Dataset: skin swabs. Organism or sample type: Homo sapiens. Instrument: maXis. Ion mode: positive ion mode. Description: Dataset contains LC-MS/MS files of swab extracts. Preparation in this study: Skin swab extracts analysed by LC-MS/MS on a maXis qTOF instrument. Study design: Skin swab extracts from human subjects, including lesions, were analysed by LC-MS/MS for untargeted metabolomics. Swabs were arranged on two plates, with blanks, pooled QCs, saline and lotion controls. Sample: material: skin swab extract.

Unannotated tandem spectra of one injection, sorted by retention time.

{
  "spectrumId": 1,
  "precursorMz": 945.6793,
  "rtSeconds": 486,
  "peaks": [[173.1534,1.00],[231.1956,0.42],[115.1113,0.32],[289.2361,0.16],[347.2798,0.15],[405.3269,0.14],[117.0928,0.12],[174.1558,0.10],[101.0970,0.09],[159.1371,0.08],[232.2001,0.06],[175.1304,0.06],[637.4885,0.06],[407.3042,0.05],[291.2092,0.05],[579.4412,0.04],[463.3662,0.04],[307.2531,0.04],[157.1357,0.03],[233.1704,0.03],[235.1930,0.03],[349.2609,0.03],[290.3447,0.03],[465.3629,0.03],[730.9666,0.03],[228.1157,0.03],[439.9266,0.03],[250.2063,0.03]]
}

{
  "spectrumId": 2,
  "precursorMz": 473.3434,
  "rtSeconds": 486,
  "peaks": [[115.1124,1.00],[117.0909,0.81],[175.1324,0.50],[233.1721,0.34],[173.1536,0.22],[471.3436,0.12],[349.2540,0.11],[99.0806,0.09],[101.0944,0.09],[115.0842,0.09],[173.1198,0.09],[174.1538,0.09],[367.2737,0.09],[116.1154,0.09],[347.2887,0.07],[291.2276,0.07],[364.9807,0.07],[99.0359,0.07],[98.9778,0.07],[118.0913,0.07],[471.2812,0.07],[235.1851,0.06],[163.1510,0.06],[453.4306,0.06],[291.2040,0.06],[453.2057,0.06],[175.1587,0.06],[388.9435,0.05]]
}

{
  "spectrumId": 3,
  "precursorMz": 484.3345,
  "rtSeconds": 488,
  "peaks": [[115.1115,1.00],[173.1534,0.66],[81.0310,0.62],[117.0895,0.62],[231.1955,0.30],[214.1526,0.29],[371.2349,0.22],[347.2738,0.19],[175.1339,0.18],[427.2986,0.15],[369.2605,0.15],[425.3825,0.14],[231.1544,0.13],[289.2336,0.13],[311.2310,0.12],[99.0434,0.12],[243.1743,0.11],[372.2455,0.11],[195.1543,0.10],[349.2761,0.10],[272.1935,0.09],[232.2072,0.09],[307.2489,0.09],[233.1800,0.09],[426.3736,0.09],[101.0963,0.08],[429.2835,0.08],[285.1815,0.08]]
}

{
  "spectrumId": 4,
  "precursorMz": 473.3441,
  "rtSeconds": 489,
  "peaks": [[175.1324,1.00],[117.0903,0.83],[115.1089,0.49],[173.1536,0.42],[233.1800,0.31],[99.0840,0.19],[377.2986,0.12],[174.1372,0.12],[285.8276,0.11],[82.0258,0.11],[388.7856,0.11],[349.2553,0.11],[433.2285,0.10],[256.8214,0.10],[115.0711,0.09],[116.1110,0.09],[465.3270,0.09],[246.9683,0.08],[466.3498,0.08],[471.1073,0.08],[174.9191,0.08],[101.0966,0.08],[118.0956,0.08],[179.0348,0.07],[217.9559,0.07],[451.1857,0.06],[392.7927,0.06],[158.1199,0.06]]
}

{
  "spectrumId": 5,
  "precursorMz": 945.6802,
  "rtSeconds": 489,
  "peaks": [[173.1518,1.00],[231.1954,0.80],[115.1115,0.58],[289.2404,0.28],[117.0862,0.19],[233.1741,0.15],[291.2149,0.15],[347.2769,0.14],[101.0938,0.13],[174.1548,0.10],[159.1403,0.09],[234.1779,0.08],[305.2375,0.08],[697.5204,0.08],[102.0969,0.06],[708.9678,0.06],[521.4205,0.06],[367.2614,0.06],[708.5051,0.06],[115.0707,0.05],[189.1588,0.05],[731.1741,0.05],[942.6158,0.05],[806.4774,0.05],[943.6166,0.05],[349.2688,0.05],[463.3739,0.05],[217.1889,0.05]]
}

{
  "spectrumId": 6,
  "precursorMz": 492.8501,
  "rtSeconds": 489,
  "peaks": [[173.1513,1.00],[81.0330,0.78],[117.0919,0.76],[115.1087,0.70],[485.3477,0.69],[447.2938,0.56],[295.0553,0.49],[347.2798,0.49],[207.0944,0.46],[446.8824,0.44],[475.3408,0.44],[218.0884,0.42],[414.8107,0.41],[175.1293,0.39],[484.8569,0.37],[253.1273,0.36],[344.2029,0.36],[261.2553,0.35],[404.0476,0.33],[361.1751,0.32],[491.2477,0.32],[489.8118,0.31],[249.2536,0.30],[279.8326,0.30],[487.3222,0.30],[233.1740,0.28],[311.2204,0.28]]
}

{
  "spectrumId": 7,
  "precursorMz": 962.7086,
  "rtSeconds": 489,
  "peaks": [[173.1527,1.00],[686.4554,0.68],[115.1109,0.63],[932.8036,0.46],[231.1970,0.42],[945.7012,0.41],[369.2592,0.41],[233.1723,0.40],[709.4858,0.40],[907.7415,0.40],[530.3940,0.39],[174.1455,0.35],[708.4870,0.35],[885.3403,0.34],[175.1326,0.33],[560.5200,0.33],[519.1876,0.32],[664.4327,0.32],[255.2041,0.30],[961.1144,0.30],[645.4344,0.30],[269.1531,0.30],[495.8425,0.28],[721.3582,0.28],[117.0974,0.27],[118.0755,0.27],[686.9445,0.27],[133.0842,0.26]]
}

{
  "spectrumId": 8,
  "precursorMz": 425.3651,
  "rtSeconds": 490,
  "peaks": [[423.3582,1.00],[163.1474,0.42],[407.3708,0.39],[217.1985,0.38],[191.1786,0.35],[137.1327,0.34],[95.0841,0.32],[231.1711,0.32],[177.1691,0.31],[205.1944,0.29],[245.2235,0.29],[229.1915,0.29],[395.3596,0.28],[206.1969,0.28],[139.1130,0.27],[396.3688,0.26],[179.1873,0.25],[207.1735,0.25],[133.1061,0.25],[395.3271,0.24],[232.1744,0.23],[109.0995,0.23],[245.1898,0.22],[205.1557,0.22],[301.2492,0.21],[125.0939,0.21],[187.1470,0.20],[219.1762,0.18]]
}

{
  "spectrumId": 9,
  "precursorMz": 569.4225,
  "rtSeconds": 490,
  "peaks": [[261.2213,1.00],[319.2656,0.48],[262.2257,0.17],[175.1097,0.16],[566.6176,0.12],[193.1258,0.11],[228.1175,0.08],[320.2576,0.08],[191.1387,0.08],[251.1607,0.08],[100.0732,0.08],[377.3556,0.08],[511.3897,0.08],[437.4598,0.07],[233.1824,0.06],[107.0500,0.06],[149.0989,0.06],[194.1241,0.06],[567.3869,0.06],[282.1313,0.06],[394.9450,0.05],[255.2190,0.05],[135.0771,0.05],[318.9525,0.05],[246.1947,0.05],[262.2530,0.05],[567.6107,0.05],[188.0851,0.05]]
}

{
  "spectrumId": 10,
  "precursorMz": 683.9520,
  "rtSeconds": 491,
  "peaks": [[675.9745,1.00],[457.3021,0.74],[468.8242,0.65],[672.9813,0.63],[265.1713,0.59],[425.2332,0.56],[348.2816,0.53],[177.1252,0.48],[469.3466,0.46],[300.2911,0.45],[382.2531,0.44],[383.2686,0.43],[578.3633,0.43],[675.4671,0.42],[329.3130,0.39],[479.2408,0.39],[419.2294,0.38],[133.0870,0.37],[409.7655,0.36],[537.3006,0.35],[221.1350,0.33]]
}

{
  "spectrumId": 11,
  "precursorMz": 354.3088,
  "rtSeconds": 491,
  "peaks": [[331.3050,1.00],[332.3073,0.32],[313.2944,0.23],[113.0786,0.10],[314.2971,0.10],[349.3205,0.07],[77.0036,0.07],[147.0904,0.05],[117.0746,0.05],[336.3173,0.05],[258.2321,0.05],[99.0588,0.04],[352.3578,0.04],[337.3284,0.04],[295.3160,0.04],[103.0600,0.04],[115.9651,0.04],[333.3300,0.04],[99.1198,0.03],[345.0300,0.03],[121.1031,0.03],[315.2007,0.03],[125.1343,0.03],[228.1211,0.03],[162.9108,0.03],[333.3050,0.03],[296.3350,0.03],[97.0487,0.03]]
}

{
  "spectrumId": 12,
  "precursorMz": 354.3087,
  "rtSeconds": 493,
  "peaks": [[331.3000,1.00],[313.2903,0.28],[332.3014,0.24],[295.2806,0.19],[131.0881,0.18],[117.0757,0.15],[111.0649,0.10],[243.2255,0.09],[314.2963,0.08],[99.0625,0.08],[113.0811,0.08],[127.0954,0.08],[145.0996,0.08],[261.2221,0.07],[175.0992,0.07],[201.1621,0.06],[333.3018,0.06],[336.2778,0.06],[352.3835,0.06],[237.2482,0.06],[338.3407,0.06],[101.0391,0.05],[75.0262,0.05],[268.2459,0.05],[228.1220,0.05],[137.1302,0.04],[296.2772,0.04],[143.0824,0.04]]
}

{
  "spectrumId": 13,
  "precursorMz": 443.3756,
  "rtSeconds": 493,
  "peaks": [[109.0998,1.00],[408.3712,0.73],[407.3634,0.72],[426.3766,0.62],[425.3758,0.61],[299.2702,0.53],[189.1618,0.53],[133.1027,0.49],[203.1830,0.46],[191.1837,0.46],[229.1897,0.33],[441.3609,0.33],[127.1300,0.31],[95.0861,0.27],[235.2099,0.27],[217.2158,0.26],[300.2817,0.25],[201.1780,0.25],[110.1048,0.24],[405.2070,0.24],[325.2863,0.24],[222.1363,0.24],[424.4664,0.23],[187.1483,0.23],[273.2674,0.21],[397.8286,0.21],[97.0988,0.20],[205.1917,0.20]]
}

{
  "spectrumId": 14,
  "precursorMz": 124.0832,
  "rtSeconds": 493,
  "peaks": [[124.0869,1.00],[124.1281,0.05],[124.0365,0.01]]
}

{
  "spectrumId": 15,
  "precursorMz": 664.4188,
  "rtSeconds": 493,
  "peaks": [[662.4632,1.00],[286.2119,0.80],[661.9512,0.79],[662.7624,0.78],[621.8924,0.77],[617.8791,0.75],[385.3765,0.74],[117.0882,0.66],[273.2498,0.66],[661.4443,0.66],[283.1832,0.61],[617.8198,0.61],[427.3904,0.56],[643.5827,0.55],[130.0859,0.53],[547.3199,0.52],[610.0735,0.52],[625.4249,0.51],[661.5078,0.51],[389.2752,0.50],[223.1420,0.49],[131.1037,0.49],[412.8389,0.48],[644.5303,0.47],[620.9004,0.45],[653.4405,0.44],[283.2628,0.43],[558.0164,0.43]]
}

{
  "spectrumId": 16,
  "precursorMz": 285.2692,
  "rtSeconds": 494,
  "peaks": [[228.1213,1.00],[227.1302,0.79],[188.8710,0.72],[192.8750,0.64],[148.0504,0.57],[177.1606,0.49],[171.1376,0.48],[117.0900,0.42],[243.2297,0.40],[161.1295,0.33],[268.0393,0.33],[261.8857,0.11]]
}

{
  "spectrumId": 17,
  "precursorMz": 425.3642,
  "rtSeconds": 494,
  "peaks": [[95.0856,1.00],[423.3318,0.72],[299.2319,0.59],[175.1526,0.54],[231.1668,0.49],[191.1858,0.47],[189.1618,0.44],[219.2140,0.42],[219.1741,0.39],[123.1145,0.38],[109.1052,0.37],[336.0878,0.36],[245.2196,0.36],[268.2216,0.36],[177.1630,0.36],[241.1928,0.36],[220.2179,0.35],[285.2704,0.35],[121.1014,0.34],[257.1920,0.34],[213.0630,0.33],[228.1196,0.33],[261.2189,0.32],[233.7970,0.30],[150.1385,0.29],[107.0840,0.28],[163.1163,0.28],[174.1405,0.27]]
}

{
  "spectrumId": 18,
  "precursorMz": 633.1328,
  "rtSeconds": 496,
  "peaks": [[357.0708,1.00],[373.0995,0.96],[629.8969,0.86],[358.1449,0.86],[598.4180,0.82],[576.3863,0.79],[359.0508,0.78],[606.9168,0.74],[575.8799,0.69],[582.3760,0.65],[432.8087,0.62],[240.2333,0.58],[495.3907,0.58],[371.1040,0.58],[372.1156,0.58],[298.0792,0.54],[542.6727,0.51],[223.0578,0.51],[301.0517,0.50],[631.4115,0.49],[447.1385,0.47],[595.1521,0.46],[300.0561,0.44],[302.0394,0.43],[207.0348,0.42],[299.0500,0.42],[355.0692,0.42],[344.1955,0.41]]
}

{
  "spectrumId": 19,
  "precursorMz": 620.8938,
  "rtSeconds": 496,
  "peaks": [[605.5600,1.00],[618.4429,0.55],[554.3696,0.51],[539.9935,0.45],[203.0655,0.42],[173.1179,0.40],[373.9648,0.39],[304.9644,0.38],[276.7848,0.37],[573.0706,0.36],[214.1873,0.34],[576.8842,0.33],[600.5306,0.32],[246.0588,0.30],[270.2509,0.30],[315.1747,0.30],[282.9336,0.30],[300.8052,0.28],[309.2665,0.28],[584.8297,0.27],[562.8716,0.26],[610.4268,0.26],[311.9560,0.25],[283.2636,0.24],[491.2281,0.24],[181.1257,0.23],[616.8114,0.23],[182.9616,0.22]]
}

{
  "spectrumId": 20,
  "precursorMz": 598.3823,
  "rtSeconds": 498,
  "peaks": [[595.9188,1.00],[213.2173,0.43],[95.0590,0.40],[254.1427,0.39],[595.4618,0.35],[232.1287,0.34],[573.3331,0.34],[353.2231,0.34],[107.0125,0.33],[551.3351,0.32],[565.3988,0.32],[566.3865,0.31],[440.0603,0.30],[221.1333,0.29],[423.3512,0.29],[451.2664,0.29],[541.8481,0.29],[398.2531,0.28],[596.4090,0.28],[133.0897,0.28],[275.2393,0.28],[80.9468,0.27],[537.1937,0.26],[596.7158,0.26],[275.1433,0.25],[333.1787,0.25],[580.5300,0.25],[444.3203,0.24]]
}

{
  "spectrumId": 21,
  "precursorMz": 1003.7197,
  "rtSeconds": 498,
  "peaks": [[173.1543,1.00],[231.1950,0.85],[115.1123,0.64],[289.2354,0.57],[174.1572,0.36],[117.0897,0.31],[233.1749,0.28],[347.2804,0.25],[290.2408,0.17],[348.2846,0.17],[175.1318,0.15],[521.4016,0.13],[232.1933,0.12],[116.1175,0.12],[406.3226,0.12],[291.2240,0.11],[464.3596,0.10],[159.1414,0.10],[349.2552,0.10],[232.1694,0.09],[307.2490,0.09],[580.5251,0.07],[273.2117,0.07],[285.2865,0.06],[97.1027,0.06],[541.3873,0.06],[101.0952,0.06],[231.0851,0.06]]
}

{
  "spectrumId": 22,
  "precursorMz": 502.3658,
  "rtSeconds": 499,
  "peaks": [[117.0910,1.00],[173.1526,0.82],[115.1118,0.73],[175.1344,0.59],[233.1739,0.29],[116.1171,0.15],[118.0935,0.14],[99.0807,0.13],[291.2141,0.13],[176.1365,0.12],[499.3945,0.09],[485.3399,0.09],[408.3050,0.07],[407.2590,0.07],[466.3486,0.06],[233.1434,0.06],[174.1580,0.06],[217.1758,0.06],[115.0773,0.06],[101.0571,0.06],[228.1153,0.06],[172.0436,0.05],[182.8975,0.05],[175.1685,0.05],[252.2094,0.05],[159.1359,0.05],[332.7281,0.05],[473.3204,0.05]]
}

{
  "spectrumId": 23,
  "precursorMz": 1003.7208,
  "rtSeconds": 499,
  "peaks": [[173.1543,1.00],[231.1952,0.73],[115.1125,0.41],[289.2368,0.32],[174.1555,0.16],[405.3220,0.13],[347.2807,0.12],[291.2174,0.12],[233.1727,0.09],[232.1986,0.09],[175.1307,0.08],[348.2856,0.08],[101.0960,0.07],[290.2398,0.07],[249.2047,0.07],[117.0914,0.06],[116.1181,0.05],[406.3305,0.05],[367.2698,0.05],[407.3286,0.04],[118.0936,0.04],[307.2552,0.04],[159.1363,0.04],[349.3627,0.04],[521.4031,0.04],[894.7462,0.04],[463.3632,0.03],[1001.6730,0.03]]
}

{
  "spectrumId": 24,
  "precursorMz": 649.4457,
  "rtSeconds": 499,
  "peaks": [[523.3148,1.00],[587.4731,0.97],[271.1467,0.93],[647.4706,0.70],[429.2907,0.69],[646.5216,0.69],[566.6500,0.67],[175.1305,0.63],[329.2169,0.60],[331.1726,0.60],[125.0824,0.59],[484.8869,0.59],[524.2989,0.57],[583.8430,0.56],[609.0272,0.55],[198.1241,0.53],[107.9629,0.53],[443.1212,0.52],[315.3025,0.51],[334.8775,0.51],[301.2238,0.49],[101.0712,0.47],[563.3691,0.47],[242.1467,0.47],[647.4193,0.47],[255.1562,0.46],[564.3531,0.44],[190.0915,0.42]]
}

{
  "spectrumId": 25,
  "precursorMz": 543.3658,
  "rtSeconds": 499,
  "peaks": [[133.0896,1.00],[540.8440,0.87],[177.1062,0.80],[536.3765,0.56],[197.2283,0.43],[89.0551,0.43],[253.2842,0.41],[434.8180,0.40],[400.2893,0.39],[339.2681,0.38],[417.7514,0.38],[499.3570,0.38],[212.2400,0.37],[97.1031,0.36],[377.2066,0.35],[341.3451,0.34],[525.2700,0.33],[99.1157,0.32],[445.2840,0.32],[539.8473,0.30],[295.3179,0.29],[387.2665,0.28],[378.2077,0.27],[473.2175,0.26],[321.9631,0.26],[353.2143,0.26],[541.3281,0.26],[297.3111,0.25]]
}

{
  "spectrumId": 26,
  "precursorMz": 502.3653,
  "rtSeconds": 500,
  "peaks": [[117.0915,1.00],[115.1122,0.81],[175.1314,0.77],[173.1539,0.51],[233.1725,0.32],[291.2181,0.23],[118.0936,0.16],[116.1219,0.11],[89.0643,0.11],[115.0765,0.11],[407.2957,0.10],[176.1360,0.10],[101.0971,0.08],[177.1113,0.08],[99.0800,0.07],[175.1598,0.06],[234.1695,0.06],[159.1337,0.05],[157.1183,0.05],[156.1344,0.05],[309.2391,0.05],[188.0986,0.05],[425.3354,0.04],[367.2763,0.04],[481.2570,0.04],[347.2683,0.04],[350.2691,0.04],[351.6964,0.04]]
}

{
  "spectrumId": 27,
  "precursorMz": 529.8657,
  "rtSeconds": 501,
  "peaks": [[395.2348,1.00],[521.8568,0.81],[115.1117,0.72],[221.1368,0.63],[336.2528,0.60],[204.1535,0.55],[521.3604,0.52],[523.3759,0.42],[251.0586,0.40],[333.3244,0.39],[89.0594,0.38],[173.1513,0.38],[287.1460,0.37],[241.2158,0.35],[261.1764,0.34],[195.0748,0.32],[493.3896,0.32],[204.8972,0.30],[461.9095,0.30],[342.9550,0.29],[525.5879,0.29],[210.1131,0.28],[169.1962,0.27],[333.1914,0.27],[189.0016,0.27],[350.9913,0.27],[269.0533,0.26]]
}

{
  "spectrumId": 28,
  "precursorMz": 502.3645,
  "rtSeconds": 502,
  "peaks": [[117.0904,1.00],[175.1310,0.87],[115.1106,0.82],[173.1523,0.57],[233.1742,0.47],[234.1767,0.26],[174.1549,0.23],[118.0961,0.20],[291.2065,0.14],[176.1404,0.14],[221.1441,0.12],[131.1156,0.11],[116.1127,0.11],[166.1282,0.11],[500.3311,0.11],[407.3067,0.10],[101.0974,0.10],[175.1697,0.09],[245.1695,0.09],[173.1300,0.09],[117.1157,0.09],[185.1465,0.09],[284.8003,0.09],[115.0753,0.08],[231.1969,0.08],[261.2268,0.07],[89.0531,0.07],[162.9052,0.07]]
}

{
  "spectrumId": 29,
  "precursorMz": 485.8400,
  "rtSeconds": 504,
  "peaks": [[184.8875,1.00],[362.2232,0.83],[484.3122,0.54],[177.1202,0.52],[341.3417,0.48],[271.8969,0.42],[301.8033,0.36],[233.1442,0.31],[442.3289,0.27],[401.7308,0.24],[239.2332,0.23],[467.0895,0.19],[228.1132,0.16],[477.8459,0.11],[477.3376,0.08]]
}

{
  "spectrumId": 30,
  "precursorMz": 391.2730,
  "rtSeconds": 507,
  "peaks": [[149.0242,1.00],[167.0294,0.34],[344.7784,0.18],[158.0802,0.13],[150.0322,0.13],[266.9702,0.12],[350.2545,0.11],[245.0109,0.11],[168.0336,0.11],[308.8331,0.10],[221.1353,0.10],[305.0303,0.09],[223.0641,0.09],[329.2506,0.08],[333.2128,0.07],[312.7676,0.07],[279.1583,0.06],[148.9271,0.06],[311.2526,0.03],[191.1253,0.02]]
}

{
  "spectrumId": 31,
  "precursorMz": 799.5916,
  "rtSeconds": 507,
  "peaks": [[797.6084,1.00],[796.5134,0.58],[441.2975,0.48],[101.0620,0.44],[248.1627,0.41],[385.3668,0.41],[449.8729,0.38],[89.0614,0.34],[199.0923,0.32],[265.1645,0.32],[397.2458,0.29],[551.3256,0.29],[463.9157,0.27],[491.4241,0.27],[580.2266,0.27],[265.1920,0.25],[635.2911,0.25],[661.4161,0.24],[756.4707,0.24],[797.4538,0.23],[604.9190,0.22],[371.2617,0.21],[451.8326,0.20],[661.5630,0.20],[795.5642,0.20],[751.4244,0.19],[309.1883,0.19],[794.5998,0.18]]
}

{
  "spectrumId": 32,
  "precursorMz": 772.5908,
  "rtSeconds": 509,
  "peaks": [[173.1544,1.00],[115.1125,0.39],[133.0891,0.32],[117.0905,0.21],[243.1752,0.21],[770.6073,0.21],[755.5831,0.21],[400.7310,0.18],[620.9116,0.18],[341.8485,0.16],[131.0673,0.16],[184.2128,0.16],[213.0636,0.16],[295.1314,0.15],[149.1188,0.15],[172.9183,0.14],[316.0080,0.14],[232.1943,0.14],[463.3951,0.14],[326.0764,0.14],[101.0960,0.13],[735.5106,0.13],[368.2372,0.13],[735.5621,0.13],[502.3488,0.13],[352.3576,0.13],[116.1150,0.12],[231.1946,0.12]]
}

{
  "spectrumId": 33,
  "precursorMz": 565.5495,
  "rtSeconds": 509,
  "peaks": [[310.3094,1.00],[282.2784,0.68],[299.3069,0.31],[311.3148,0.29],[309.3320,0.17],[327.3381,0.16],[281.2929,0.15],[228.1253,0.11],[283.2589,0.10],[283.2859,0.08],[563.3698,0.08],[314.3151,0.06],[175.1373,0.05],[285.2925,0.04],[282.2348,0.04],[285.2387,0.04],[520.0570,0.04],[426.1147,0.04],[523.6797,0.04],[562.3631,0.04],[300.3425,0.04],[486.3900,0.03],[441.2652,0.03],[414.9519,0.02],[550.7518,0.02],[310.0205,0.02],[312.1432,0.02],[312.2339,0.02]]
}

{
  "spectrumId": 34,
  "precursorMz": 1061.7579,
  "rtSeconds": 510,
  "peaks": [[173.1544,1.00],[231.1943,0.76],[115.1097,0.31],[347.2813,0.22],[405.3218,0.16],[289.2368,0.15],[233.1722,0.14],[290.2425,0.12],[232.2026,0.12],[174.1563,0.09],[117.0892,0.09],[348.2823,0.08],[349.2611,0.07],[481.3844,0.07],[407.3009,0.07],[175.1642,0.07],[367.2786,0.06],[639.4705,0.06],[99.0785,0.05],[159.1406,0.05],[463.3537,0.05],[521.4091,0.05],[588.5317,0.05],[175.1340,0.05],[101.0936,0.04],[291.2089,0.04],[755.5434,0.04],[601.4435,0.04]]
}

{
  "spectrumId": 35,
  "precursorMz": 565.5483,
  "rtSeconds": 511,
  "peaks": [[282.2779,1.00],[310.3087,0.78],[283.2815,0.43],[281.2945,0.34],[309.3262,0.27],[311.3127,0.23],[299.3055,0.22],[310.3429,0.10],[300.3128,0.07],[327.3374,0.07],[229.1257,0.06],[229.1756,0.06],[115.1104,0.06],[312.2703,0.05],[282.3199,0.05],[547.5488,0.05],[113.0700,0.05],[437.0932,0.05],[563.4392,0.05],[116.1129,0.04],[231.2010,0.04],[413.2859,0.04],[367.2625,0.04],[329.6764,0.04],[354.9731,0.04],[228.1102,0.03],[381.1266,0.03],[532.3801,0.03]]
}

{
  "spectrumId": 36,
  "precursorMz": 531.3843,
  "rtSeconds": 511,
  "peaks": [[117.0910,1.00],[175.1318,0.80],[115.1114,0.79],[173.1530,0.57],[233.1736,0.30],[291.2128,0.14],[115.0748,0.09],[349.2594,0.08],[118.0959,0.08],[176.1378,0.07],[407.3053,0.06],[101.0959,0.06],[174.1583,0.06],[234.1800,0.05],[231.2007,0.05],[99.0793,0.04],[175.1646,0.04],[177.1352,0.04],[116.1156,0.03],[350.2620,0.03],[159.1369,0.03],[284.1042,0.03],[232.1953,0.03],[97.0669,0.03],[523.3876,0.03],[228.1132,0.03],[157.1210,0.02],[251.1878,0.02]]
}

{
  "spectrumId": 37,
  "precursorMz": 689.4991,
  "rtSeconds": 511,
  "peaks": [[261.2221,1.00],[262.2279,0.67],[319.2611,0.59],[175.1297,0.40],[686.6143,0.32],[505.2583,0.30],[180.1154,0.29],[387.2127,0.29],[687.4858,0.29],[133.0800,0.28],[651.3859,0.27],[135.0824,0.26],[309.2242,0.25],[213.2219,0.25],[240.1610,0.24],[234.1722,0.23],[376.1726,0.22],[91.0536,0.22],[553.8716,0.22],[131.0748,0.22],[554.3866,0.22],[687.7681,0.22],[127.1477,0.21],[206.1360,0.21],[220.1827,0.21],[236.1534,0.21],[318.7908,0.21],[511.7521,0.21]]
}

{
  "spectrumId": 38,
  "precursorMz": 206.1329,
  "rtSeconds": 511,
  "peaks": [[188.1295,1.00],[102.0562,0.74],[170.1209,0.46],[159.1192,0.43],[158.1144,0.38],[76.0749,0.37],[95.0516,0.32]]
}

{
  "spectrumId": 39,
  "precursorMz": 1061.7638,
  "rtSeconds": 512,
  "peaks": [[173.1530,1.00],[115.1122,0.46],[231.1948,0.34],[289.2408,0.32],[347.2810,0.24],[117.0899,0.20],[349.2575,0.15],[405.3195,0.11],[159.1355,0.09],[175.1310,0.08],[232.1992,0.08],[463.3662,0.08],[174.1561,0.07],[191.1600,0.06],[407.3073,0.05],[101.0939,0.05],[290.2461,0.05],[365.3025,0.04],[249.2054,0.04],[697.4930,0.04],[275.2196,0.04],[579.4564,0.04],[291.2197,0.04],[406.3259,0.04],[248.1978,0.04],[465.3420,0.04],[348.2933,0.03],[521.3961,0.03]]
}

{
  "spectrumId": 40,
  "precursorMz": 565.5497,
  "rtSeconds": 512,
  "peaks": [[282.2779,1.00],[310.3111,0.73],[327.3401,0.27],[299.3031,0.25],[309.3257,0.24],[311.3063,0.20],[281.2954,0.16],[283.2846,0.15],[328.3428,0.09],[300.3077,0.09],[228.1223,0.07],[284.2841,0.06],[563.6315,0.06],[160.1189,0.05],[322.9677,0.05],[299.3526,0.04],[540.9099,0.04],[281.2687,0.04],[115.1127,0.04],[337.2944,0.04],[173.1495,0.04],[263.0082,0.04],[228.1890,0.03],[328.2059,0.03],[317.1962,0.03],[312.3266,0.03],[312.9664,0.03],[532.3284,0.03]]
}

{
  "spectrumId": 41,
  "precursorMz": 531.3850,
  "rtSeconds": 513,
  "peaks": [[117.0908,1.00],[115.1108,0.49],[175.1328,0.44],[173.1525,0.41],[233.1745,0.25],[115.0749,0.19],[291.2155,0.16],[101.0956,0.14],[176.1372,0.12],[231.1948,0.09],[99.0812,0.08],[349.2559,0.08],[174.1568,0.06],[116.1192,0.05],[177.1509,0.05],[234.1773,0.04],[177.1101,0.03],[205.1966,0.03],[251.1869,0.03],[368.2836,0.03],[286.1683,0.03],[228.1175,0.03],[292.2116,0.03],[159.1352,0.03],[175.1641,0.03],[203.1625,0.03],[427.3141,0.03],[531.3851,0.03]]
}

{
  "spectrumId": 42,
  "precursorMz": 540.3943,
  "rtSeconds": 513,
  "peaks": [[173.1533,1.00],[231.1960,0.43],[117.0901,0.41],[115.1128,0.39],[214.1542,0.33],[81.0312,0.28],[101.0936,0.23],[243.1745,0.23],[429.2858,0.21],[369.2596,0.21],[347.2788,0.21],[233.1737,0.17],[175.1327,0.15],[487.3277,0.12],[371.2431,0.10],[174.1552,0.10],[289.2403,0.09],[272.2018,0.08],[430.2797,0.08],[387.2675,0.08],[76.0770,0.08],[445.3085,0.08],[283.2815,0.07],[159.1390,0.07],[115.0745,0.07],[273.1716,0.07],[427.2968,0.07],[311.2185,0.07]]
}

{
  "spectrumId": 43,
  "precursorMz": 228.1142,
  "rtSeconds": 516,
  "peaks": [[182.9572,1.00],[158.9715,0.51],[131.9421,0.44],[200.9741,0.30],[185.9739,0.29],[206.9850,0.23]]
}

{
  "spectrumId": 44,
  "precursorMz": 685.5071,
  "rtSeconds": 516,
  "peaks": [[319.2609,1.00],[261.2250,0.94],[262.2237,0.52],[435.3437,0.52],[682.7660,0.49],[123.0853,0.48],[377.2936,0.44],[163.1100,0.37],[117.0892,0.37],[389.2645,0.36],[301.2544,0.34],[171.1361,0.33],[683.1046,0.32],[173.0687,0.31],[177.1282,0.31],[281.2488,0.30],[683.5007,0.29],[115.0718,0.28],[157.1223,0.28],[644.4392,0.28],[282.2785,0.28],[100.0818,0.27],[221.1414,0.27],[643.4532,0.27],[683.5258,0.27],[164.1162,0.27],[247.1161,0.27],[243.8782,0.25]]
}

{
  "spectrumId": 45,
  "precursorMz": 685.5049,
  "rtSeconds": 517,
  "peaks": [[261.2207,1.00],[683.4604,0.36],[133.0704,0.29],[683.5170,0.28],[107.0507,0.27],[533.7959,0.26],[319.2612,0.24],[107.0833,0.22],[515.3283,0.20],[484.6673,0.19],[107.9645,0.17],[283.2761,0.17],[377.3069,0.17],[101.0968,0.17],[137.1308,0.17],[261.1862,0.17],[373.1045,0.17],[653.1306,0.16],[515.2264,0.16],[170.0201,0.16],[683.5947,0.16],[187.0970,0.16],[281.2463,0.16],[282.8235,0.16],[163.1193,0.15],[363.1974,0.15],[191.1444,0.15],[591.9442,0.15]]
}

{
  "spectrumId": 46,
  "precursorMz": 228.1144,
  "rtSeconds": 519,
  "peaks": [[201.0024,1.00],[178.9882,0.44]]
}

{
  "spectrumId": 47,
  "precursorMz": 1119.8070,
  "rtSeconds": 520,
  "peaks": [[173.1537,1.00],[175.1333,0.37],[231.1960,0.37],[347.2819,0.30],[289.2417,0.30],[115.1118,0.29],[349.2644,0.25],[174.1551,0.22],[463.3575,0.21],[639.4681,0.14],[441.3207,0.13],[1117.7742,0.12],[117.0905,0.12],[490.4121,0.11],[637.4989,0.11],[247.1438,0.10],[290.2337,0.10],[231.1660,0.10],[178.2107,0.09],[309.2234,0.09],[532.6981,0.09],[191.1630,0.09],[115.0735,0.09],[1070.4985,0.09],[284.0002,0.08],[291.2135,0.08],[884.1396,0.08],[1117.3685,0.08]]
}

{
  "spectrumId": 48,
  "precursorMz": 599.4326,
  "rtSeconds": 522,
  "peaks": [[228.1241,1.00],[179.0034,0.76],[115.1100,0.70],[173.1517,0.56],[282.0336,0.52],[272.1909,0.52],[412.1165,0.47],[141.1652,0.43],[501.3728,0.40],[356.0797,0.39],[176.1402,0.37],[396.8725,0.37],[175.0155,0.36],[392.8233,0.36],[249.1923,0.34],[117.0981,0.33],[132.9873,0.32],[230.0410,0.32],[293.1955,0.32],[330.3039,0.32],[299.1920,0.31],[265.2545,0.30],[597.4563,0.30],[303.1772,0.30],[419.3538,0.29],[267.0119,0.29],[357.1813,0.29],[156.9595,0.28]]
}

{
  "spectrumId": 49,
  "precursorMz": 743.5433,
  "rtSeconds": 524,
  "peaks": [[261.2205,1.00],[319.2630,0.43],[163.1089,0.25],[215.1498,0.20],[320.2599,0.18],[117.0921,0.17],[133.0647,0.15],[691.4608,0.15],[177.1274,0.14],[377.2983,0.14],[127.1477,0.13],[661.5102,0.12],[175.1344,0.12],[176.1392,0.12],[408.1332,0.12],[367.2753,0.11],[229.1342,0.11],[379.3185,0.11],[663.4277,0.11],[115.0980,0.11],[275.2007,0.11],[625.4061,0.11],[85.1045,0.10],[101.0589,0.10],[262.2234,0.10],[205.0944,0.10],[252.1780,0.10],[319.3342,0.10]]
}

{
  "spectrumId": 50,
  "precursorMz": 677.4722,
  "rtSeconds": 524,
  "peaks": [[675.8110,1.00],[397.3135,0.74],[283.2573,0.57],[228.1195,0.56],[536.1700,0.56],[591.3970,0.53],[449.3428,0.51],[297.2778,0.50],[481.2631,0.49],[227.1299,0.48],[322.2079,0.48],[216.9176,0.44],[583.3984,0.44],[286.0761,0.44],[563.4579,0.44],[675.6687,0.44],[582.3928,0.42],[510.1258,0.37],[674.5294,0.35],[675.6364,0.35],[131.0721,0.34],[319.1777,0.34],[400.1292,0.33],[451.2612,0.31],[675.3088,0.31],[675.5453,0.31],[367.0884,0.31],[459.2547,0.29]]
}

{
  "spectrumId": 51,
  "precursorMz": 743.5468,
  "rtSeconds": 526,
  "peaks": [[261.2221,1.00],[193.1225,0.30],[377.3052,0.26],[319.2653,0.17],[158.9633,0.15],[87.0465,0.15],[225.9920,0.15],[741.5802,0.14],[131.0746,0.13],[113.0645,0.13],[191.1441,0.12],[262.2236,0.12],[577.6273,0.11],[181.8728,0.11],[416.0368,0.11],[493.3782,0.11],[270.2458,0.11],[740.5600,0.10],[151.0781,0.10],[320.2687,0.10],[310.2600,0.10],[341.2649,0.10],[576.0646,0.10],[291.2238,0.10],[315.2021,0.10],[363.3265,0.10],[228.1021,0.09],[240.2387,0.09]]
}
